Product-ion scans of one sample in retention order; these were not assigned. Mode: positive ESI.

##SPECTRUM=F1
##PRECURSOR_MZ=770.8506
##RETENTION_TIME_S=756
No.;m/z;интенсивность
1;226.9518;1000
2;362.9264;337
3;430.9190;325
4;294.9375;161
5;184.0721;158
6;227.9504;108
7;158.9635;107
8;200.9515;92
9;498.8904;89
10;499.9061;75
11;302.2184;63
12;363.9320;60
13;431.9113;60
14;283.1511;58
15;556.8849;58
16;359.8785;55
17;474.9549;55
18;181.0212;51

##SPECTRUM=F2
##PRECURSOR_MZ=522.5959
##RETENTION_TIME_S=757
No.;m/z;интенсивность
1;522.5981;1000
2;158.9636;25
3;211.0570;16
4;520.3156;15
5;123.9481;14
6;486.3253;14
7;450.2468;14
8;252.9651;13
9;271.3158;13
10;458.2677;13
11;270.3172;13
12;519.7166;12
13;520.5957;12
14;226.9528;12
15;385.1848;12
16;303.0254;11
17;352.8984;11
18;417.1749;11

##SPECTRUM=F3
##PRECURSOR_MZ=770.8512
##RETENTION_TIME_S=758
No.;m/z;интенсивность
1;226.9542;1000
2;430.9159;461
3;362.9256;293
4;294.9402;251
5;158.9668;123
6;296.9931;82
7;564.4629;76
8;268.1388;71
9;571.2921;66
10;370.9682;65
11;434.9072;64
12;184.0745;62
13;367.1641;60
14;227.9517;59
15;420.8943;57
16;431.9324;57
17;200.9517;52
18;329.1676;52

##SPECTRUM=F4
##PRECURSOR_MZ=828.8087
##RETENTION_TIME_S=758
No.;m/z;интенсивность
1;226.9536;1000
2;420.8854;544
3;362.9250;269
4;352.8943;236
5;640.8397;193
6;420.9596;190
7;135.0543;187
8;378.8947;187
9;297.2367;184
10;431.9406;184
11;227.9489;178
12;423.8760;178
13;553.8914;178
14;294.9437;172
15;491.9239;169
16;570.8593;166
17;174.9994;160
18;354.8871;160

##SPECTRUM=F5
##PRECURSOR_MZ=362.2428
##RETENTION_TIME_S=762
No.;m/z;интенсивность
1;362.2405;1000
2;158.9638;216
3;226.9548;148
4;90.9776;136
5;230.0565;131
6;163.1414;107
7;289.1804;94
8;345.2347;91
9;159.9693;84
10;324.3609;84
11;241.0456;75
12;150.1299;72
13;305.0897;69
14;240.0579;62
15;314.1734;61
16;179.1409;55
17;232.0532;55
18;191.0666;49

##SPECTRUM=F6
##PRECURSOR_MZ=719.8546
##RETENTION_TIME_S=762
No.;m/z;интенсивность
1;226.9495;1000
2;158.9622;494
3;243.9402;484
4;362.9265;388
5;378.9121;353
6;446.3863;250
7;200.9526;224
8;430.9212;215
9;447.8929;186
10;310.9298;183
11;437.1880;179
12;716.5093;179
13;380.9656;176
14;407.1424;176
15;311.0137;167
16;343.8900;167
17;379.9198;167
18;174.9557;163

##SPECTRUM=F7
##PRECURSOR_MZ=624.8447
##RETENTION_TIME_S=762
No.;m/z;интенсивность
1;226.9521;1000
2;336.9312;384
3;294.9438;372
4;200.9490;310
5;352.9018;310
6;218.9238;286
7;216.9279;280
8;420.8871;235
9;264.9283;211
10;265.9617;185
11;299.1745;164
12;354.8917;164
13;430.9231;161
14;498.9219;158
15;158.9644;152
16;422.9867;152
17;622.5671;152
18;362.9301;149

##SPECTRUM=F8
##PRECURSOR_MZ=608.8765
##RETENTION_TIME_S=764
No.;m/z;интенсивность
1;336.9276;1000
2;200.9523;521
3;226.9494;402
4;404.9160;377
5;270.9772;338
6;265.9644;266
7;268.9344;260
8;488.2078;161
9;430.9092;155
10;223.0944;150
11;337.1539;141
12;442.9146;141
13;474.8969;141
14;413.2719;139
15;446.8898;139
16;228.9465;133
17;571.3943;133
18;606.8797;133

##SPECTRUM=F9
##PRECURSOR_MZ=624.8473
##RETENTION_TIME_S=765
No.;m/z;интенсивность
1;226.9519;1000
2;158.9619;612
3;200.9524;379
4;385.2668;248
5;216.9246;227
6;218.9202;227
7;268.9464;222
8;622.4015;222
9;421.8975;187
10;158.9988;184
11;276.9325;181
12;283.1401;181
13;247.2391;175
14;201.9480;169
15;145.9623;166
16;437.2992;160
17;590.3686;160
18;217.9286;157

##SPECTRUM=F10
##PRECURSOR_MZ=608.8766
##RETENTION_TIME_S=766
No.;m/z;интенсивность
1;200.9534;1000
2;226.9502;344
3;270.9802;230
4;336.9319;165
5;606.3955;165
6;158.9815;151
7;504.3504;142
8;134.9979;140
9;355.0654;130
10;129.9864;128
11;381.1012;128
12;404.9025;126
13;271.9842;123
14;541.2668;123
15;217.0016;121
16;337.1289;121
17;219.0999;119
18;337.9553;116

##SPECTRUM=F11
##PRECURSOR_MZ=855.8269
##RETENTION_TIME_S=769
No.;m/z;интенсивность
1;226.9515;1000
2;447.9009;346
3;362.9260;324
4;294.9406;306
5;515.8976;284
6;498.8948;269
7;243.9399;250
8;514.8917;235
9;430.9204;210
10;310.9194;201
11;582.8636;194
12;404.9243;188
13;255.1023;179
14;200.9530;170
15;255.2613;170
16;268.9665;164
17;491.3225;164
18;744.8521;161

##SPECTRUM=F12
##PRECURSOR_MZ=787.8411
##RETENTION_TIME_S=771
No.;m/z;интенсивность
1;226.9509;1000
2;362.9264;443
3;430.9162;412
4;514.9034;318
5;158.9647;299
6;294.9408;271
7;352.9018;261
8;129.9957;236
9;732.5048;208
10;310.9437;201
11;395.2758;195
12;672.7907;195
13;567.3076;192
14;311.9482;189
15;174.9545;176
16;227.9606;176
17;467.9030;170
18;309.9818;164

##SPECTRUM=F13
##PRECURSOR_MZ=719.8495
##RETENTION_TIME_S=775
No.;m/z;интенсивность
1;226.9515;1000
2;243.9405;370
3;378.9095;315
4;404.9098;277
5;294.9372;270
6;326.8857;244
7;200.9517;206
8;311.9409;203
9;449.3158;190
10;310.9001;180
11;459.2370;170
12;616.3434;170
13;296.9949;164
14;569.8818;164
15;573.8318;164
16;158.9636;161
17;556.8589;161
18;336.9270;158

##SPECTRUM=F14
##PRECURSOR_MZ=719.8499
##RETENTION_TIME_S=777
No.;m/z;интенсивность
1;226.9515;1000
2;378.9105;356
3;158.9673;303
4;227.9594;273
5;311.9329;235
6;310.9301;227
7;243.9473;220
8;379.9179;182
9;430.9104;169
10;200.9529;167
11;245.9307;164
12;173.1037;159
13;330.1866;154
14;192.9890;149
15;261.9119;149
16;394.8846;149
17;195.0681;146
18;242.9272;144

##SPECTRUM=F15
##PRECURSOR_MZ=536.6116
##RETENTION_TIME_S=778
No.;m/z;интенсивность
1;536.6136;1000
2;265.9639;256
3;173.0880;156
4;129.9867;128
5;481.2651;124
6;492.2285;124
7;421.2822;118
8;305.1944;116
9;404.4409;112
10;534.3270;112
11;270.3201;110
12;298.9182;107
13;490.3141;105
14;277.1026;97
15;158.9599;95
16;395.2841;89
17;119.0411;87
18;200.9527;85

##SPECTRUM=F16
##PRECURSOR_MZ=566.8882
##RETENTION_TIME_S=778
No.;m/z;интенсивность
1;226.9504;1000
2;158.9645;460
3;294.9375;107
4;210.0854;63
5;565.2778;50
6;160.9676;49
7;564.8331;47
8;311.2440;46
9;363.1270;46
10;315.1958;45
11;200.9505;43
12;165.0144;41
13;524.8438;41
14;90.9741;40
15;230.9319;40
16;365.0980;40
17;564.1475;40
18;235.9061;39

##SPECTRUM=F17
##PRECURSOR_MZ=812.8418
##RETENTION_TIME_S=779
No.;m/z;интенсивность
1;150.1275;1000
2;472.8961;754
3;226.9519;364
4;336.9243;298
5;540.8884;280
6;294.9337;263
7;676.8456;257
8;608.8914;214
9;249.1544;179
10;498.8907;171
11;135.1070;156
12;151.1287;156
13;525.9843;156
14;718.8467;156
15;125.0198;153
16;539.9001;153
17;218.9136;147
18;678.8716;145

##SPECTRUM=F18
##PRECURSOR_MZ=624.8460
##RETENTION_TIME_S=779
No.;m/z;интенсивность
1;226.9512;1000
2;158.9656;460
3;216.9246;432
4;200.9498;360
5;218.9195;218
6;90.9779;214
7;291.1692;214
8;164.1387;202
9;395.9111;202
10;158.9816;199
11;151.0770;196
12;285.1021;196
13;336.9368;186
14;211.0962;183
15;268.9330;180
16;191.1400;167
17;406.1855;167
18;159.9687;158

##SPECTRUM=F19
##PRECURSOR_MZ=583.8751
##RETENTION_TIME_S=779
No.;m/z;интенсивность
1;226.9499;1000
2;158.9641;464
3;175.9554;274
4;243.9381;242
5;242.9285;183
6;294.9439;183
7;310.9035;180
8;391.1539;173
9;506.8099;173
10;216.9188;170
11;200.9574;167
12;106.9502;157
13;90.9722;150
14;398.8707;150
15;453.2686;147
16;256.9612;144
17;381.3020;144
18;240.9241;141

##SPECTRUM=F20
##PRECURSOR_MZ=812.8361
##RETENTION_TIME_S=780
No.;m/z;интенсивность
1;150.1277;1000
2;200.9526;479
3;226.9533;454
4;158.9654;446
5;404.9222;365
6;336.9251;263
7;362.9236;165
8;136.9897;147
9;151.1322;132
10;540.8973;132
11;735.8848;128
12;472.9001;122
13;338.9329;116
14;406.9586;116
15;406.8409;112
16;651.8477;112
17;134.9961;110
18;270.9762;110

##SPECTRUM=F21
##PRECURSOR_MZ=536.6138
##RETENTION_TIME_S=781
No.;m/z;интенсивность
1;536.6092;1000
2;381.2996;159
3;197.9768;152
4;226.9639;149
5;232.1107;149
6;129.9877;145
7;298.9197;142
8;159.9668;130
9;293.1364;130
10;161.0863;128
11;107.9656;120
12;223.1633;120
13;514.2404;118
14;408.7822;113
15;162.0476;106
16;158.9725;99
17;244.8703;99
18;296.9445;96

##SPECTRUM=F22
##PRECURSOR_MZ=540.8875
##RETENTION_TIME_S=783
No.;m/z;интенсивность
1;200.9518;1000
2;537.6073;221
3;226.9517;195
4;158.9649;193
5;311.1212;147
6;538.6169;138
7;132.9876;134
8;161.0201;118
9;406.2578;110
10;201.9570;107
11;410.0533;107
12;538.7679;103
13;197.9769;99
14;337.2303;94
15;243.9360;86
16;354.2698;86
17;534.4621;86
18;378.9041;81

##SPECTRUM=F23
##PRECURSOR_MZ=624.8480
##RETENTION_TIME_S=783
No.;m/z;интенсивность
1;226.9514;1000
2;216.9210;658
3;158.9624;408
4;200.9508;313
5;284.9073;269
6;218.9225;198
7;207.9736;181
8;285.0249;181
9;120.9699;178
10;410.8516;171
11;362.9253;144
12;410.8959;142
13;135.0027;135
14;227.9536;135
15;592.3957;135
16;217.9166;132
17;164.9531;130
18;406.9440;130

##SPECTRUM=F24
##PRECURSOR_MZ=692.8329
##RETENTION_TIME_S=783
No.;m/z;интенсивность
1;226.9501;1000
2;158.9651;397
3;216.9205;373
4;336.9227;302
5;352.8909;257
6;218.9169;230
7;362.9149;190
8;422.8801;175
9;200.9534;153
10;228.9612;151
11;294.9346;151
12;227.9582;148
13;655.5703;148
14;284.2359;140
15;349.2050;140
16;284.9155;138
17;558.8284;138
18;268.9396;135

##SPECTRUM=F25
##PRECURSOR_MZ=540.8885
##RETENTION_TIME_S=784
No.;m/z;интенсивность
1;200.9518;1000
2;538.6198;263
3;226.9530;234
4;201.9533;137
5;273.1661;110
6;268.9558;95
7;202.9557;94
8;336.9351;82
9;158.9636;73
10;297.1732;73
11;538.4953;72
12;310.9351;69
13;539.3453;69
14;117.0490;66
15;261.1573;66
16;501.4969;66
17;167.0042;61
18;201.0042;61

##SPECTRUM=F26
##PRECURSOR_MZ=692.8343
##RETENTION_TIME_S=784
No.;m/z;интенсивность
1;226.9498;1000
2;216.9231;466
3;158.9609;356
4;352.8945;305
5;420.8857;212
6;284.9098;210
7;362.9250;199
8;217.9337;159
9;354.8995;146
10;294.9441;144
11;540.8763;133
12;227.9658;123
13;421.8846;119
14;338.9061;117
15;472.9553;117
16;388.3330;112
17;610.8515;110
18;402.9192;108

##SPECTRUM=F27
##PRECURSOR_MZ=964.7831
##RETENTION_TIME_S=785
No.;m/z;интенсивность
1;226.9493;1000
2;420.8813;393
3;158.9623;328
4;422.8825;254
5;488.8687;229
6;404.9230;214
7;294.9398;206
8;557.8757;204
9;558.8705;167
10;430.9127;162
11;181.1381;159
12;625.8445;159
13;556.8618;152
14;822.8537;139
15;559.8684;129
16;702.8622;129
17;406.9519;124
18;437.8730;124

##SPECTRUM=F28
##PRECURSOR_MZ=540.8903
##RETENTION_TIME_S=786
No.;m/z;интенсивность
1;200.9520;1000
2;158.9655;115
3;202.9574;114
4;538.6391;86
5;201.9534;84
6;390.1317;76
7;226.9522;70
8;539.2997;67
9;174.9520;65
10;421.8524;65
11;175.9556;63
12;310.9258;62
13;294.9341;61
14;230.9291;54
15;200.9931;52
16;490.8364;52
17;444.1215;51
18;129.9861;49

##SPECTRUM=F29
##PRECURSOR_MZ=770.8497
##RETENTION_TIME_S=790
No.;m/z;интенсивность
1;226.9521;1000
2;362.9298;739
3;430.9132;363
4;294.9370;231
5;184.0729;109
6;158.9656;95
7;363.9269;81
8;498.9069;81
9;282.8831;60
10;295.9405;60
11;185.0788;57
12;434.8900;57
13;270.1300;56
14;227.9505;55
15;492.8727;54
16;496.1476;54
17;702.8444;54
18;394.8998;53

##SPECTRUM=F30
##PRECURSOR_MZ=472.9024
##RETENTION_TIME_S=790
No.;m/z;интенсивность
1;200.9535;1000
2;174.9524;335
3;140.0724;152
4;172.1099;147
5;471.1673;145
6;226.9555;142
7;470.5066;140
8;242.9308;133
9;412.2946;133
10;158.9642;130
11;409.8051;130
12;282.1071;125
13;318.7901;123
14;132.9852;116
15;406.1873;116
16;471.3315;111
17;370.3010;108
18;420.8733;108

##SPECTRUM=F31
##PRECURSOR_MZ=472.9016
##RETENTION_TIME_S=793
No.;m/z;интенсивность
1;200.9515;1000
2;188.9291;284
3;158.9863;247
4;262.9199;239
5;334.8922;239
6;132.9607;222
7;288.9225;222
8;312.9603;218
9;405.1160;218
10;310.9146;210
11;226.9664;206
12;356.8897;206
13;225.1054;198
14;357.1116;198
15;264.8985;193
16;308.0228;193
17;220.9505;189
18;224.9173;189

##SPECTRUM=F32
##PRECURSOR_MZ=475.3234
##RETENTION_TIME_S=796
No.;m/z;интенсивность
1;475.3214;1000
2;341.8361;146
3;276.9453;144
4;158.9634;142
5;277.1772;140
6;328.8734;130
7;343.9919;130
8;256.8971;126
9;252.9035;124
10;292.8991;124
11;407.2090;124
12;339.8924;119
13;162.8968;114
14;362.8693;112
15;473.1978;105
16;200.9438;103
17;232.9262;103
18;310.8931;98

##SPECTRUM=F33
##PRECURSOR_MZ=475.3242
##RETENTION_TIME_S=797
No.;m/z;интенсивность
1;475.3212;1000
2;281.2148;200
3;270.9249;167
4;325.9968;167
5;307.1644;164
6;204.9486;153
7;435.7736;153
8;404.9280;150
9;362.8891;147
10;159.9741;144
11;282.9060;144
12;151.1507;136
13;297.8742;136
14;423.7762;136
15;205.9156;131
16;226.0740;131
17;260.9297;128
18;308.8514;128

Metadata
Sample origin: Acropora yongei
MS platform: maXis
Preparation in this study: Coral tissue extracted in 70% methanol, amitriptyline standard added, methanol blanks on 96-well plates; UPLC C18 with maXis Q-TOF, positive ESI, data-dependent MS/MS.
Extract: 70% methanol
Method: C18 UPLC, positive ESI, maXis Q-TOF
Material: coral tissue extract
Title: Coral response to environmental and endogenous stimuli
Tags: coral, bleaching, growth, ontogeny
